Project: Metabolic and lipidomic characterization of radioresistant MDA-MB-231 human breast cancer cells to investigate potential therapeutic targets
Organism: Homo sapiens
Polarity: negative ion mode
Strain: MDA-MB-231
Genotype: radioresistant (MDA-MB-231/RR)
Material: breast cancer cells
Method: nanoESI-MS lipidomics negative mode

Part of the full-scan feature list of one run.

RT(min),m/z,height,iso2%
1.75,589.3,3.1e3,-
1.75,883.5,2.7e3,-
1.75,889.6,2.5e3,-
1.75,557.1,4.6e3,-
1.75,588.3,4.3e3,-
1.75,589.9,3.9e3,-
1.75,549.2,3.3e3,-
1.75,666.2,3.2e3,-
1.75,773.6,3.0e3,-
1.75,803.4,2.6e3,-
1.75,831.1,2.5e3,-
1.75,807.9,6.7e3,-
1.75,539.0,6.3e3,-
1.75,576.0,4.1e3,-
1.75,790.6,3.9e3,-
1.75,590.3,3.8e3,-
1.75,809.4,3.6e3,-
1.75,1042.8,2.9e3,-
1.75,612.3,5.5e3,-
1.75,560.0,4.7e3,-
1.75,790.0,3.9e3,-
1.75,511.0,3.7e3,-
1.75,1066.8,3.3e3,-
1.75,579.3,3.3e3,-
1.75,776.5,3.2e3,-
1.76,560.4,6.1e3,-
1.76,598.3,3.0e3,-
1.76,1040.6,3.0e3,-
1.76,636.8,2.9e3,-
1.76,641.3,2.9e3,-
1.76,808.5,6.0e3,-
1.76,1067.1,3.5e3,-
1.76,812.4,2.5e3,-
1.76,566.9,4.3e3,-
1.76,630.9,3.8e3,-
1.76,593.5,3.7e3,-
1.76,551.1,3.6e3,-
1.76,819.5,3.5e3,-
1.76,605.0,3.3e3,-
1.76,721.6,3.3e3,-
1.76,579.0,3.2e3,-
1.76,866.5,2.5e3,-
1.76,886.5,5.9e3,-
1.76,611.4,5.9e3,-
1.76,596.3,5.2e3,-
1.76,614.3,3.6e3,-
1.77,561.9,6.3e3,-
1.77,587.8,6.0e3,-
1.77,630.5,3.3e3,-
1.77,716.6,3.2e3,-
1.77,1060.4,2.8e3,-
1.77,610.6,6.7e3,-
1.77,785.2,5.8e3,-
1.77,758.9,4.0e3,-
1.77,750.7,3.5e3,-
1.77,632.0,3.5e3,-
1.77,1066.9,3.4e3,-
1.77,883.5,2.8e3,-
1.77,623.6,2.7e3,-
1.77,578.0,6.0e3,-
1.77,789.3,6.0e3,-
1.77,556.7,5.1e3,-
1.77,640.1,3.2e3,-
1.77,764.5,3.0e3,-
1.77,1062.7,2.9e3,-
1.77,634.3,2.6e3,-
1.77,838.6,2.6e3,-
1.77,716.6,2.5e3,-
1.77,616.1,5.6e3,-
1.77,818.5,4.5e3,-
1.77,633.1,3.9e3,-
1.77,592.3,3.9e3,-
1.77,509.6,3.4e3,-
1.77,776.6,3.2e3,-
1.77,581.1,3.1e3,-
1.77,592.8,2.8e3,-
1.77,642.0,2.7e3,-
1.77,624.1,2.6e3,-
1.77,820.4,2.5e3,-
1.77,596.1,5.2e3,-
1.77,558.4,4.8e3,-
1.77,836.5,3.4e3,-
1.78,576.2,3.8e3,-
1.78,1064.5,3.7e3,-
1.78,1066.5,3.6e3,-
1.78,722.6,3.5e3,-
1.78,598.0,2.6e3,-
1.78,615.8,4.7e3,-
1.78,509.1,4.4e3,-
1.78,552.1,4.1e3,-
1.78,587.9,5.4e3,-
1.78,568.3,4.7e3,-
1.78,1064.0,3.4e3,-
1.78,774.5,3.0e3,-
1.78,1069.4,2.9e3,-
1.78,626.4,2.6e3,-
1.78,635.0,2.6e3,-
1.78,761.1,5.8e3,-
1.78,613.8,4.5e3,-
1.78,758.2,4.4e3,-
1.78,809.8,3.9e3,-
1.78,746.6,2.9e3,-
1.78,635.9,2.8e3,-
1.79,607.3,5.7e3,-
1.79,1065.3,3.0e3,-
1.79,539.3,5.5e3,-
1.79,609.6,4.8e3,-
1.79,887.8,4.7e3,-
1.79,775.6,3.7e3,-
1.79,618.0,3.6e3,-
1.79,590.9,3.3e3,-
1.79,745.6,3.3e3,-
1.79,575.4,2.7e3,-
1.79,1042.6,2.5e3,-
1.79,591.3,3.9e3,-
1.79,805.6,3.6e3,-
1.79,764.5,3.1e3,-
1.79,626.2,2.7e3,-
1.79,604.7,2.6e3,-
1.79,1037.8,2.5e3,-
1.79,551.1,4.3e3,-
1.79,581.5,3.3e3,-
1.79,1062.3,2.8e3,-
1.79,1064.7,3.1e3,-
1.79,1041.5,2.9e3,-
1.79,766.5,2.9e3,-
1.79,744.6,2.8e3,-
1.80,835.6,4.8e3,-
1.80,509.0,4.4e3,-
1.80,612.6,3.9e3,-
1.80,533.0,3.4e3,-
1.80,593.3,3.1e3,-
1.80,1038.7,3.0e3,-
1.80,510.9,4.4e3,-
1.80,593.2,3.7e3,-
1.80,819.4,3.5e3,-
1.80,577.3,2.8e3,-
1.80,887.2,2.8e3,-
1.80,749.7,2.6e3,-
1.80,807.7,6.7e3,-
1.80,745.6,3.6e3,-
1.80,618.2,3.3e3,-
1.80,832.5,3.1e3,-
1.80,861.6,3.1e3,-
1.80,615.9,5.5e3,-
1.80,590.0,4.3e3,-
1.80,598.0,3.5e3,-
1.80,1065.0,3.2e3,-
1.80,791.4,2.8e3,-
1.80,639.1,2.6e3,-
1.80,540.4,2.5e3,-
1.80,1060.7,2.5e3,-
1.80,561.4,5.9e3,-
1.80,538.3,5.6e3,-
1.80,576.0,3.8e3,-
1.80,835.1,3.0e3,-
1.80,722.5,2.8e3,-
1.80,1089.5,2.6e3,-
1.80,618.5,2.5e3,-
1.81,588.0,4.5e3,-
1.81,762.4,3.1e3,-
1.81,776.7,2.9e3,-
1.81,1062.7,2.7e3,-
1.81,535.6,6.2e3,-
1.81,818.5,5.7e3,-
1.81,593.5,3.2e3,-
1.81,567.5,3.1e3,-
1.81,864.1,2.8e3,-
1.81,862.5,2.8e3,-
1.81,567.7,2.7e3,-
1.81,748.7,5.3e3,-
1.81,784.1,4.4e3,-
1.81,566.9,3.6e3,-
1.81,606.3,3.1e3,-
1.81,1066.3,2.9e3,-
1.81,536.3,6.3e3,-
1.81,577.6,4.0e3,-
1.81,805.1,2.8e3,-
1.82,534.3,4.6e3,-
1.82,631.9,3.7e3,-
1.82,762.2,2.9e3,-
1.82,512.1,2.8e3,-
1.82,605.4,2.6e3,-
1.82,566.3,6.5e3,-
1.82,835.6,5.3e3,-
1.82,614.0,4.3e3,-
1.82,1067.6,3.6e3,-
1.82,818.0,2.7e3,-
1.82,614.4,2.7e3,-
1.82,539.8,2.5e3,-
1.82,595.6,3.4e3,-
1.82,540.1,3.3e3,-
1.82,599.3,2.9e3,-
1.82,758.3,4.1e3,-
1.82,757.6,3.6e3,-
1.82,591.5,3.1e3,-
1.82,1042.4,2.6e3,-
1.82,631.7,2.6e3,-
1.82,567.1,5.0e3,-
1.82,790.4,4.9e3,-
